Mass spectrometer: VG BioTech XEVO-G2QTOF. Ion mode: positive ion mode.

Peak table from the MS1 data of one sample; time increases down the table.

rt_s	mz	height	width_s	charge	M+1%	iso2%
435	452.251	1.4e3	2	-	-	-
435	975.467	6.2e2	3	-	-	-
435	954.542	1.4e3	1	-	-	-
435	169.087	6.8e2	1	-	-	-
436	438.271	8.9e2	4	-	-	-
436	295.206	6.1e2	3	-	-	-
436	452.249	1.0e3	2	1	16	-
436	267.173	8.6e2	4	-	-	-
437	415.232	1.6e3	2	-	-	-
442	453.267	9.6e2	1	-	-	-
443	499.226	5.8e2	2	-	-	-
443	454.260	6.6e2	1	-	-	-
443	294.193	6.4e2	1	-	-	-
443	527.236	1.1e3	1	-	-	-
443	284.615	9.5e2	1	-	-	-
443	169.086	7.6e2	4	-	-	-
443	294.196	6.7e2	1	-	-	-
444	941.543	7.5e2	3	-	-	-
444	1015.525	7.1e2	2	1	49	-
444	977.577	6.8e2	2	-	-	-
444	285.186	6.0e2	1	-	-	-
444	471.274	1.9e3	4	1	31	-
444	977.563	7.3e2	3	-	-	-
444	534.341	8.6e2	3	-	-	-
444	417.243	8.1e2	2	-	-	-
444	527.242	1.3e3	3	1	32	9
444	284.613	1.2e3	3	-	-	-
445	268.178	1.0e3	4	-	-	-
445	978.576	7.9e2	1	-	-	-
445	417.238	6.5e2	1	-	-	-
445	265.153	6.7e2	1	-	-	-
445	149.024	7.1e2	1	-	-	-
445	423.290	6.6e2	2	1	41	-
446	509.238	5.8e2	2	-	-	-
447	516.330	6.7e2	2	-	-	-
447	488.301	1.0e3	4	-	-	-
447	149.023	2.0e3	4	1	9	-
448	471.270	7.4e2	1	-	-	-
448	177.054	1.8e3	4	-	-	-
454	158.003	6.5e2	2	-	-	-
455	496.272	6.5e2	2	-	-	-
458	497.264	9.5e2	1	-	-	-
459	489.305	1.1e3	3	1	17	-
459	436.251	9.8e2	1	-	-	-
459	453.260	7.1e2	1	-	-	-
459	509.233	9.7e2	1	1	36	-
460	516.329	1.1e3	2	1	42	-
460	417.240	7.5e2	2	-	-	-
460	311.201	5.8e2	1	-	-	-
460	509.228	1.1e3	2	1	23	15
461	489.300	9.4e2	2	-	-	-
461	509.235	8.5e2	1	-	-	-
462	436.251	7.8e2	1	-	-	-
462	469.254	6.5e2	1	-	-	-
462	509.233	6.0e2	1	1	36	-
462	451.247	6.7e2	2	-	-	-
464	488.303	7.9e2	1	-	-	-
465	451.250	8.2e2	1	-	-	-
465	471.271	6.4e2	1	1	22	-
466	267.174	8.5e2	4	-	-	-
467	433.235	1.1e3	3	-	-	-
468	469.266	6.4e2	2	-	-	-
471	184.985	6.0e2	1	-	-	-
473	433.242	8.8e2	1	-	-	-
474	451.242	8.8e2	1	1	22	-
474	433.236	1.3e3	2	-	-	-
474	451.248	6.7e2	3	1	38	-
474	267.181	8.3e2	2	-	-	-
475	433.227	6.5e2	1	-	-	-
476	417.236	6.0e2	1	-	-	-
477	510.241	7.7e2	3	-	-	-
477	943.560	1.1e3	1	-	-	-
477	489.294	6.2e2	1	-	-	-
477	417.243	7.2e2	1	-	-	-
477	123.080	1.1e3	4	-	-	-
478	499.233	6.7e2	3	-	-	-
478	435.252	1.1e3	4	-	-	-
478	986.619	8.7e2	1	-	-	-
478	258.633	7.4e2	3	-	-	-
478	958.569	1.3e3	3	1	72	22
478	125.096	1.4e3	4	-	-	-
478	980.500	2.1e3	3	1	47	11
478	286.188	1.7e3	3	-	-	-
478	417.239	1.1e3	2	1	26	12
478	986.601	9.3e2	3	1	70	-
478	297.119	6.3e2	2	-	-	-
478	963.518	7.2e2	2	1	59	-
479	296.121	1.2e3	4	-	-	-
479	516.332	1.7e3	7	1	46	8
479	489.305	6.6e2	2	-	-	-
479	980.470	7.0e2	1	-	-	-
479	958.560	1.0e3	2	-	-	-
479	489.297	6.7e2	2	-	-	-
480	286.186	9.9e2	1	-	-	-
481	489.304	6.1e2	1	-	-	-
481	488.289	8.5e2	1	-	-	-
482	488.299	9.9e2	1	-	-	-
486	183.078	1.2e3	3	-	-	-
487	267.174	8.2e2	4	-	-	-
488	431.220	6.8e2	3	1	27	-
488	450.235	1.6e3	2	-	-	-
489	419.256	7.9e2	2	-	-	-
489	472.303	9.7e2	2	1	33	-
489	500.336	7.4e2	3	-	-	-
490	437.268	1.2e3	3	-	-	-
490	449.230	2.0e3	1	-	-	-
490	486.282	1.1e3	1	1	34	-
491	514.315	1.0e3	3	1	23	-
491	435.253	7.8e2	3	-	-	-
491	453.262	8.6e2	1	-	-	-
491	486.290	1.0e3	1	-	-	-
491	265.157	7.9e2	2	-	-	-
492	283.169	7.9e2	4	-	-	-
492	486.271	6.1e2	1	-	-	-
492	325.237	1.3e3	3	-	-	-
492	233.189	6.6e2	3	-	-	-
493	514.322	7.4e2	1	-	-	-
495	325.238	7.4e2	1	-	-	-
501	184.986	6.1e2	6	-	-	-
502	354.273	6.6e2	1	-	-	-
503	267.175	6.2e2	1	-	-	-
503	354.269	7.7e2	1	-	-	-
503	261.222	8.9e2	4	-	-	-
504	497.314	6.6e2	2	-	-	-
504	354.273	6.1e2	1	-	-	-
504	367.151	9.9e2	3	-	-	-
509	417.245	8.2e2	1	-	-	-
509	476.278	9.3e2	2	1	26	-
509	435.252	7.5e2	3	-	-	-
511	476.269	5.9e2	1	-	-	-
512	519.327	1.8e3	3	-	-	-
512	498.322	6.9e2	2	-	-	-
515	518.318	8.4e2	1	1	41	-
522	437.267	1.9e3	4	1	23	-
523	244.227	9.6e2	3	-	-	-
527	90.505	5.8e2	1	-	-	-
527	455.277	6.0e2	1	-	-	-
532	184.986	6.5e2	13	-	-	-
532	224.164	6.2e2	0	-	-	-
535	184.984	6.0e2	1	-	-	-
541	184.985	6.7e2	7	-	-	-
545	478.294	2.1e3	4	-	-	-
546	284.333	6.7e2	3	-	-	-
548	184.985	6.7e2	10	-	-	-
550	553.276	9.9e2	0	-	-	-
552	553.279	1.3e3	3	-	-	-
552	497.311	9.0e2	4	-	-	-
552	335.259	1.1e3	3	-	-	-
553	261.222	1.5e3	4	-	-	-
553	279.234	6.0e2	4	-	-	-
559	520.342	6.0e2	2	-	-	-
560	184.986	7.8e2	4	-	-	-
563	111.521	6.1e2	4	-	-	-
568	90.506	6.0e2	4	-	-	-
571	139.987	6.5e2	3	-	-	-
576	354.404	5.8e2	1	-	-	-
576	354.410	7.2e2	4	-	-	-
579	354.412	6.1e2	2	1	26	-
581	90.506	6.0e2	3	-	-	-
583	111.521	5.8e2	2	-	-	-
591	496.341	7.7e2	4	-	-	-
597	90.506	7.8e2	2	-	-	-
598	421.276	6.1e2	1	-	-	-
600	421.273	7.1e2	2	-	-	-
601	675.227	6.2e2	1	-	-	-
601	673.229	5.9e2	1	-	-	-
601	643.256	1.5e3	1	-	-	-
601	658.231	1.2e3	1	-	-	-
601	675.246	7.3e2	1	-	-	-
602	669.248	6.0e2	1	-	-	-
602	673.217	1.5e3	3	-	-	-
602	674.212	7.3e2	1	-	-	-
602	621.275	1.9e3	2	1	31	-
602	642.226	1.4e3	1	-	-	-
602	675.232	1.1e3	4	-	-	-
603	669.263	6.2e2	3	-	-	-
603	691.229	8.6e2	3	-	-	-
603	676.237	6.1e2	2	-	-	-
603	642.237	1.5e3	2	-	-	-
603	184.985	1.0e3	7	1	12	-
605	673.209	6.2e2	1	-	-	-
606	149.023	1.0e3	3	1	17	-
606	90.505	7.0e2	2	-	-	-
606	111.521	6.0e2	4	-	-	-
609	90.506	6.9e2	3	-	-	-
614	283.264	5.9e2	3	-	-	-
615	224.162	5.8e2	2	1	15	-
616	283.260	7.2e2	1	1	20	-
616	224.164	6.6e2	2	-	-	-
622	283.264	8.9e2	3	-	-	-
623	283.265	5.9e2	3	-	-	-
627	283.262	6.4e2	3	-	-	-
628	90.505	6.7e2	3	-	-	-
633	111.521	6.6e2	2	-	-	-
637	283.263	7.8e2	1	-	-	-
638	623.248	6.1e2	2	-	-	-
642	139.987	7.6e2	5	-	-	-
644	90.505	7.6e2	6	-	-	-
644	111.521	6.6e2	5	-	-	-
645	139.988	7.2e2	3	-	-	-
